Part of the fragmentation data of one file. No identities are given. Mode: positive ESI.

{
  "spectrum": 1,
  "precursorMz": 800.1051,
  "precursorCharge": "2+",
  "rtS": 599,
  "mz": [146.9812, 184.0728, 185.0762, 605.5524, 627.5291, 628.5353, 751.5222, 752.5264, 788.6159, 789.6160, 810.5953, 811.5991, 812.6078],
  "intensity": [8, 100, 7, 4, 12, 8, 14, 9, 20, 22, 41, 36, 3]
}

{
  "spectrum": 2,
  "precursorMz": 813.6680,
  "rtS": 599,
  "mz": [86.0961, 146.9812, 184.0727, 185.0764, 186.0774, 477.8235],
  "intensity": [3, 3, 100, 24, 5, 3]
}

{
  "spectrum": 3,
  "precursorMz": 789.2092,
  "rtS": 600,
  "mz": [184.0728, 185.0763],
  "intensity": [100, 12]
}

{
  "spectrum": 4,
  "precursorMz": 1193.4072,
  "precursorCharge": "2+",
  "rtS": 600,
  "mz": [173.8442, 184.0730, 190.3415, 191.5825, 216.3937, 219.8986, 220.6341, 292.4954, 294.7755, 459.1430, 480.6693, 570.7500, 589.5349, 627.5334, 751.5277, 788.6148, 810.5917, 857.9153, 912.9990, 1522.0314, 1576.2301],
  "intensity": [9, 99, 10, 10, 11, 11, 12, 12, 13, 15, 15, 18, 19, 30, 25, 56, 100, 17, 17, 19, 33]
}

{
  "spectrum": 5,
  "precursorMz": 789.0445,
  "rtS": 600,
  "mz": [184.0728, 185.0765],
  "intensity": [100, 3]
}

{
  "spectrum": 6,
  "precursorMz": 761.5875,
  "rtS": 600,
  "mz": [184.0727, 185.0765],
  "intensity": [100, 15]
}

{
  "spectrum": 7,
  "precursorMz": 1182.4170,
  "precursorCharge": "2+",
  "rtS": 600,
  "mz": [184.0729, 230.0745, 434.0861, 450.2312, 768.4805, 788.6159, 789.6230, 1217.1792, 1576.2251, 1577.2107, 2132.8369],
  "intensity": [100, 4, 4, 4, 4, 42, 29, 5, 13, 27, 6]
}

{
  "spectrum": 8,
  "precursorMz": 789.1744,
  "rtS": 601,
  "mz": [184.0727, 185.0762],
  "intensity": [100, 11]
}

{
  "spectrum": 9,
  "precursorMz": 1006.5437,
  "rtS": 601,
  "mz": [75.0942, 100.8544, 106.9475, 151.9742, 374.7831, 426.7124, 484.6962, 491.0070, 571.2681, 627.5242, 665.6992, 751.5141, 760.7631, 810.6019, 948.0514],
  "intensity": [20, 17, 17, 18, 20, 21, 22, 23, 24, 25, 23, 26, 23, 100, 29]
}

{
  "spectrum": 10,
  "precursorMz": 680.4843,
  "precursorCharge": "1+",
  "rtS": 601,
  "mz": [407.2032, 495.2606, 551.3209, 607.3874, 663.4562],
  "intensity": [17, 24, 58, 100, 80]
}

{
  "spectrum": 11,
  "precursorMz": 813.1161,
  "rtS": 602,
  "mz": [86.0961, 146.9813, 184.0727, 185.0765],
  "intensity": [3, 4, 100, 13]
}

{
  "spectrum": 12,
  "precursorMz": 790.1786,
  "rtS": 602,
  "mz": [184.0728, 185.0762, 186.0771],
  "intensity": [100, 23, 7]
}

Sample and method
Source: Homo sapiens
Instrument: Thermo Q Exactive Orbitrap
Study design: Lipidomics of CWR22res prostate cancer cells comparing empty-vector control with THEM6 overexpression. Part of a study of how THEM6 shapes lipid remodelling, especially ether lipids, in castration-resistant prostate cancer. Each line was run in three biological replicates with three injection sets.
Strain: CWR22res
Extract: butanol-methanol 1:1
Material: prostate cancer cells
Genotype: THEM6 overexpression
Run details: condition: CWR22res_T6_OE
Data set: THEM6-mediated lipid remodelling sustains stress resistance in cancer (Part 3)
